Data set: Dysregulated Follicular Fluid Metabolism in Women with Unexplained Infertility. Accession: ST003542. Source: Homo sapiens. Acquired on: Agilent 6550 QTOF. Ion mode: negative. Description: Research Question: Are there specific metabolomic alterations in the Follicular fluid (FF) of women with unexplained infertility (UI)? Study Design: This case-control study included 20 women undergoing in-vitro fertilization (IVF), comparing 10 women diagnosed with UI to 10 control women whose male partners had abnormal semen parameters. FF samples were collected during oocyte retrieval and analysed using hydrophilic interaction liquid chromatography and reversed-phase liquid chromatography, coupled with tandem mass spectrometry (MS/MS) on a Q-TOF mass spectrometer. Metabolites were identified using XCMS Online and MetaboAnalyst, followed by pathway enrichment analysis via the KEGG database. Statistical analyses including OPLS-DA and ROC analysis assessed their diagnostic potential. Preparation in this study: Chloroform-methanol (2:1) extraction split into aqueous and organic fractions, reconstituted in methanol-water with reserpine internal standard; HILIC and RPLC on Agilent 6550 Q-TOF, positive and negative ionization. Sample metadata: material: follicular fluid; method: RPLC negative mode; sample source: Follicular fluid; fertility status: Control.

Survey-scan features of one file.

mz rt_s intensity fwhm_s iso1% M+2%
207.098 355 4.9e2 12 - -
355.154 355 4.9e2 11 - -
351.118 357 3.4e3 59 - -
370.167 357 3.3e3 15 - -
222.844 357 1.8e3 149 - -
348.216 357 1.6e3 9 - -
230.877 357 1.2e3 60 - -
189.863 357 9.9e2 51 - -
327.204 357 9.1e2 16 - -
402.995 357 8.3e2 20 - -
460.996 357 7.4e2 35 - -
249.181 357 6.9e2 17 - -
267.843 357 6.5e2 57 - -
443.893 357 6.3e2 8 - -
511.209 357 6.2e2 16 - -
529.017 357 5.2e2 16 - -
200.992 357 4.0e2 9 - -
207.831 358 2.2e3 200 - -
432.995 358 1.1e3 16 - -
314.980 358 1.0e3 8 - -
428.988 358 6.9e2 20 - -
165.835 358 6.2e2 15 - -
417.150 358 6.1e2 33 - -
241.005 358 4.3e2 10 - -
330.976 360 1.6e3 44 - -
344.982 360 1.3e3 27 - -
178.983 360 8.6e2 10 - -
232.982 360 8.4e2 20 - -
446.998 360 7.8e2 12 - -
456.990 360 7.4e2 13 - -
238.989 360 6.2e2 15 - -
128.993 360 6.1e2 10 - -
126.876 360 4.6e2 18 - -
381.176 361 3.5e3 28 22 46
141.864 361 2.3e3 210 - -
316.977 361 1.6e3 33 - -
278.981 361 1.4e3 34 - -
422.997 361 1.3e3 39 - -
150.857 361 7.8e2 79 - -
478.984 361 7.2e2 21 - -
221.001 361 5.6e2 10 - -
502.991 361 5.5e2 14 - -
168.832 361 5.4e2 39 - -
258.815 361 5.1e2 46 - -
417.207 361 4.2e2 18 - -
177.839 362 2.2e3 214 - -
265.843 362 1.7e3 103 - -
292.978 362 1.4e3 18 - -
170.981 362 1.0e3 10 - -
410.986 362 1.0e3 24 - -
178.060 362 7.1e2 13 - -
270.974 362 6.5e2 22 - -
208.979 362 6.2e2 12 - -
609.168 362 5.7e2 22 - -
349.197 362 5.6e2 20 - -
179.836 364 1.9e3 221 - -
365.137 364 1.8e3 13 - -
300.988 364 1.2e3 58 - -
306.990 364 1.1e3 8 - -
346.986 364 1.1e3 32 - -
290.982 364 9.5e2 21 - -
313.143 364 8.3e2 22 - -
221.150 364 8.2e2 40 - -
187.129 364 7.3e2 24 - -
484.994 364 7.0e2 9 - -
152.994 364 5.2e2 15 - -
205.834 365 2.6e3 228 - -
170.985 365 1.1e3 20 - -
143.103 365 1.1e3 16 - -
334.982 365 1.1e3 35 - -
348.189 365 1.0e3 11 - -
142.989 365 7.6e2 59 - -
301.116 365 6.1e2 29 - -
183.875 365 6.0e2 57 - -
353.227 365 5.8e2 24 - -
193.084 365 5.7e2 12 - -
431.994 365 5.7e2 11 - -
379.114 367 2.3e3 41 - -
225.840 367 2.0e3 201 - -
163.837 367 1.7e3 35 - -
240.987 367 1.1e3 22 - -
332.987 367 1.1e3 14 - -
296.989 367 1.1e3 13 - -
276.987 367 1.0e3 22 - -
246.995 367 9.9e2 18 - -
431.137 367 9.5e2 14 - -
282.978 367 9.4e2 12 - -
448.991 367 8.9e2 38 - -
391.204 367 8.8e2 36 - -
531.266 367 7.9e2 17 - -
282.996 367 7.6e2 19 - -
250.988 367 7.2e2 12 - -
407.062 367 7.1e2 21 - -
158.888 367 6.6e2 10 - -
339.176 367 6.4e2 32 - -
547.190 370 2.8e3 20 33 -
253.077 370 1.9e3 47 - -
366.994 370 1.3e3 17 - -
169.118 370 1.3e3 19 - -
468.191 370 1.0e3 18 - -
387.180 370 1.0e3 21 - -
308.990 370 8.9e2 49 - -
455.123 370 7.9e2 36 - -
515.008 370 7.7e2 11 - -
508.998 370 7.0e2 21 - -
497.004 370 6.9e2 16 - -
190.988 370 6.6e2 27 - -
433.212 370 6.3e2 18 - -
138.917 370 6.2e2 15 - -
509.267 370 5.0e2 10 - -
228.982 371 1.5e3 15 - -
390.987 371 1.4e3 47 - -
279.155 371 9.8e2 16 - -
267.116 371 9.7e2 26 - -
441.082 371 8.9e2 14 - -
186.993 371 8.4e2 18 - -
244.977 371 8.4e2 11 - -
386.164 371 8.2e2 14 - -
539.004 371 7.5e2 25 - -
249.109 371 5.5e2 9 - -
448.162 371 5.3e2 20 - -
563.003 371 5.0e2 19 - -
386.981 373 9.9e2 9 - -
288.984 373 8.9e2 36 - -
120.009 373 8.8e2 13 - -
256.981 373 8.7e2 40 - -
857.397 373 8.7e2 12 - -
258.989 373 8.3e2 16 - -
409.161 373 8.3e2 28 - -
215.159 373 8.3e2 31 - -
150.884 373 6.7e2 120 - -
605.149 373 5.6e2 12 - -
136.889 373 5.5e2 21 - -
501.223 373 5.1e2 14 - -
490.231 374 3.8e3 20 - -
184.872 374 3.0e3 218 - -
560.268 374 1.8e3 20 38 -
358.985 374 1.8e3 35 - -
549.189 374 1.4e3 18 35 -
469.007 374 1.3e3 12 - -
420.987 374 1.2e3 18 - -
214.988 374 9.1e2 21 - -
283.186 374 6.8e2 37 - -
144.987 374 5.0e2 19 - -
618.271 376 2.5e3 25 - -
483.064 376 2.2e3 27 29 -
453.124 376 1.6e3 59 - -
492.239 376 1.5e3 12 - -
277.173 376 1.3e3 32 - -
448.994 376 1.2e3 14 - -
312.991 376 1.1e3 24 - -
429.189 376 8.4e2 37 - -
520.994 376 7.5e2 10 - -
550.997 376 6.7e2 17 - -
497.110 376 6.2e2 23 - -
859.406 376 6.0e2 14 - -
264.845 376 5.5e2 20 - -
565.007 376 5.4e2 15 - -
164.991 376 5.4e2 20 - -
435.136 377 2.0e3 49 - -
239.155 377 1.9e3 17 - -
122.890 377 1.8e3 228 - -
291.000 377 1.2e3 15 - -
248.991 377 9.8e2 8 - -
103.917 377 8.3e2 120 - -
301.820 377 8.2e2 46 - -
226.989 377 8.0e2 44 - -
154.924 377 7.0e2 15 - -
249.149 377 7.0e2 23 - -
463.143 377 6.9e2 15 - -
279.153 377 6.9e2 23 - -
115.916 377 6.8e2 18 - -
331.240 377 6.4e2 25 - -
445.176 377 6.1e2 14 - -
342.979 379 1.8e3 53 - -
320.987 379 1.4e3 7 - -
344.986 379 1.2e3 20 - -
493.012 379 1.2e3 19 - -
282.973 379 1.1e3 42 - -
541.015 379 1.1e3 7 - -
178.988 379 1.1e3 32 - -
266.097 379 1.0e3 51 - -
162.014 379 7.9e2 45 - -
441.088 379 7.3e2 15 - -
135.041 379 7.1e2 36 - -
221.115 379 6.2e2 23 - -
239.159 382 2.2e3 21 - -
497.326 382 1.6e3 10 - -
482.997 382 1.4e3 33 - -
334.979 382 1.2e3 25 - -
490.043 382 9.3e2 16 - -
515.268 382 8.7e2 18 - -
551.206 382 8.6e2 15 - -
403.153 382 8.5e2 28 - -
529.221 382 8.3e2 24 - -
231.000 382 7.6e2 14 - -
417.206 382 6.1e2 17 - -
372.984 383 1.5e3 31 - -
376.986 383 1.5e3 28 - -
244.981 383 1.2e3 12 - -
